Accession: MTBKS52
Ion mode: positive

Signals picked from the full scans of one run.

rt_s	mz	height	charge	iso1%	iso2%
1021	497.481	2.3e1	-	-	-
1021	434.361	1.3e1	-	-	-
1022	553.549	4.6e1	-	-	-
1022	542.571	3.1e1	-	-	-
1022	391.293	2.7e1	-	-	-
1022	717.713	1.9e1	-	-	-
1022	660.636	6.7e1	-	-	-
1022	574.526	6.4e1	-	-	-
1022	393.296	4.9e1	-	-	-
1022	642.604	4.7e1	-	-	-
1022	673.872	2.0e1	-	-	-
1022	491.427	1.3e1	-	-	-
1023	508.483	5.7e1	-	-	-
1023	487.361	4.8e1	-	-	-
1023	591.563	4.5e1	-	-	-
1023	700.662	4.2e1	-	-	-
1023	744.722	2.2e1	-	-	-
1023	619.425	1.8e1	-	-	-
1023	128.957	1.1e1	-	-	-
1023	570.595	5.9e1	-	-	-
1023	670.623	3.8e1	-	-	-
1023	802.790	3.4e1	-	-	-
1023	421.336	2.8e1	-	-	-
1023	499.512	1.9e1	-	-	-
1024	674.652	6.3e1	-	-	-
1024	647.623	5.8e1	-	-	-
1024	619.589	5.7e1	-	-	-
1024	443.337	5.4e1	-	-	-
1024	716.713	2.7e1	-	-	-
1024	530.451	2.6e1	-	-	-
1024	170.094	1.3e1	-	-	-
1024	567.567	6.5e1	-	-	-
1024	496.490	5.7e1	-	-	-
1024	549.518	5.2e1	-	-	-
1024	649.647	4.8e1	-	-	-
1024	476.420	2.6e1	-	-	-
1024	537.920	2.3e1	-	-	-
1024	938.760	2.0e1	-	-	-
1024	493.444	1.9e1	-	-	-
1025	512.511	6.6e1	-	-	-
1025	614.551	5.8e1	-	-	-
1025	603.571	4.3e1	-	-	-
1025	535.503	3.8e1	-	-	-
1025	555.563	3.7e1	-	-	-
1025	671.623	3.3e1	-	-	-
1025	691.709	3.1e1	-	-	-
1025	561.513	2.9e1	-	-	-
1025	103.957	2.7e1	-	-	-
1025	667.693	2.7e1	-	-	-
1025	573.515	2.3e1	-	-	-
1025	518.464	4.2e1	-	-	-
1025	506.480	3.9e1	-	-	-
1025	401.938	3.1e1	-	-	-
1025	470.466	2.4e1	-	-	-
1025	105.953	1.6e1	-	-	-
1025	557.577	1.6e1	-	-	-
1026	498.898	6.3e1	-	-	-
1026	656.614	5.1e1	1	58	-
1026	531.394	4.8e1	-	-	-
1026	611.626	4.8e1	-	-	-
1026	533.483	3.1e1	-	-	-
1026	696.636	3.0e1	-	-	-
1026	685.654	2.4e1	-	-	-
1026	504.450	2.3e1	-	-	-
1026	678.683	5.6e1	-	-	-
1026	577.542	5.4e1	-	-	-
1026	498.503	4.9e1	-	-	-
1026	704.705	4.5e1	-	-	-
1026	661.641	4.3e1	-	-	-
1026	129.990	3.9e1	-	-	-
1026	625.646	3.8e1	-	-	-
1026	612.637	2.8e1	-	-	-
1026	452.407	2.0e1	-	-	-
1026	471.340	1.7e1	-	-	-
1027	664.680	6.5e1	-	-	-
1027	565.550	6.4e1	-	-	-
1027	581.574	6.1e1	-	-	-
1027	637.640	5.9e1	-	-	-
1027	614.567	5.1e1	-	-	-
1027	537.520	4.9e1	-	-	-
1027	495.462	3.1e1	-	-	-
1027	570.493	2.9e1	-	-	-
1027	906.836	2.8e1	-	-	-
1027	149.933	2.3e1	-	-	-
1027	534.499	6.5e1	-	-	-
1027	670.624	4.9e1	-	-	-
1027	572.520	4.1e1	-	-	-
1027	684.641	4.1e1	-	-	-
1027	601.553	3.7e1	-	-	-
1027	535.494	3.6e1	-	-	-
1027	530.840	3.6e1	-	-	-
1027	326.879	2.6e1	-	-	-
1027	304.972	1.7e1	-	-	-
1027	467.434	1.6e1	-	-	-
1027	557.593	1.2e1	-	-	-
1028	532.483	6.2e1	-	-	-
1028	567.557	6.1e1	-	-	-
1028	623.618	5.9e1	-	-	-
1028	682.641	3.8e1	-	-	-
1028	718.713	3.0e1	-	-	-
1028	462.852	1.8e1	-	-	-
1028	496.485	5.4e1	-	-	-
1028	546.504	5.4e1	-	-	-
1028	494.470	4.6e1	-	-	-
1028	651.669	4.0e1	-	-	-
1028	129.990	3.9e1	-	-	-
1028	626.664	2.6e1	-	-	-
1028	452.417	2.3e1	-	-	-
1028	507.474	2.2e1	-	-	-
1029	652.675	5.7e1	-	-	-
1029	688.669	5.3e1	-	-	-
1029	469.922	5.2e1	-	-	-
1029	482.461	4.3e1	-	-	-
1029	679.691	4.1e1	-	-	-
1029	509.486	2.9e1	-	-	-
1029	945.842	1.9e1	-	-	-
1029	406.327	6.2e1	1	28	-
1029	702.865	5.6e1	-	-	-
1029	651.658	4.4e1	-	-	-
1029	706.703	4.2e1	-	-	-
1029	521.486	3.7e1	-	-	-
1029	714.683	3.3e1	-	-	-
1029	673.641	3.2e1	-	-	-
1029	519.468	2.7e1	-	-	-
1029	414.278	2.1e1	-	-	-
1029	756.730	1.3e1	-	-	-
1030	674.662	6.4e1	-	-	-
1030	605.583	6.0e1	-	-	-
1030	631.591	4.9e1	-	-	-
1030	570.479	3.7e1	-	-	-
1030	385.293	2.7e1	-	-	-
1030	726.685	2.6e1	-	-	-
1030	486.511	2.0e1	-	-	-
1030	399.307	6.4e1	-	-	-
1030	751.533	6.4e1	-	-	-
1030	422.341	4.3e1	-	-	-
1030	615.548	3.1e1	-	-	-
1030	513.531	2.4e1	-	-	-
1030	737.525	1.5e1	-	-	-
1031	413.277	6.1e1	-	-	-
1031	619.605	5.3e1	-	-	-
1031	570.592	4.3e1	-	-	-
1031	511.503	3.5e1	-	-	-
1031	748.539	1.8e1	-	-	-
1032	647.637	6.1e1	-	-	-
1032	577.552	5.7e1	-	-	-
1032	770.848	5.2e1	-	-	-
1032	656.603	5.1e1	-	-	-
1032	1347.873	4.8e1	1	94	-
1032	530.470	4.1e1	-	-	-
1032	601.551	3.5e1	-	-	-
1032	938.782	2.1e1	-	-	-
1032	721.712	1.9e1	-	-	-
1032	777.537	4.2e1	1	46	-
1032	838.845	4.0e1	-	-	-
1032	480.443	3.3e1	-	-	-
1032	655.593	2.2e1	-	-	-
1032	147.932	2.0e1	-	-	-
1032	598.833	2.0e1	-	-	-
1032	732.502	1.7e1	-	-	-
1033	680.474	6.6e1	-	-	-
1033	1083.770	4.0e1	1	76	-
1033	657.619	2.9e1	-	-	-
1033	738.681	1.7e1	-	-	-
1033	102.128	1.5e1	-	-	-
1033	560.509	6.5e1	-	-	-
1033	690.683	5.7e1	-	-	-
1033	469.929	5.1e1	-	-	-
1033	600.555	4.5e1	-	-	-
1033	583.605	4.2e1	-	-	-
1033	589.545	3.8e1	-	-	-
1033	612.544	3.7e1	-	-	-
1033	528.544	3.6e1	-	-	-
1033	355.280	3.5e1	-	-	-
1033	541.557	3.5e1	-	-	-
1033	766.555	2.9e1	-	-	-
1034	441.306	4.1e1	-	-	-
1034	677.670	3.9e1	-	-	-
1034	615.562	3.6e1	-	-	-
1034	466.436	3.5e1	-	-	-
1034	401.939	2.8e1	-	-	-
1034	585.607	2.3e1	-	-	-
1034	369.295	1.7e1	-	-	-
1034	537.518	5.0e1	-	-	-
1034	661.653	4.7e1	-	-	-
1034	535.509	3.2e1	-	-	-
1034	547.503	2.9e1	-	-	-
1034	707.489	2.6e1	-	-	-
1034	326.876	2.5e1	-	-	-
1034	744.730	2.1e1	-	-	-
1034	530.833	2.1e1	-	-	-
1034	149.932	2.0e1	-	-	-
1034	699.656	1.9e1	-	-	-
1034	1006.761	1.8e1	-	-	-
1035	413.273	6.0e1	-	-	-
1035	597.616	5.4e1	-	-	-
1035	838.827	4.1e1	-	-	-
1035	587.543	3.5e1	-	-	-
1035	103.957	3.4e1	-	-	-
1035	625.643	3.2e1	-	-	-
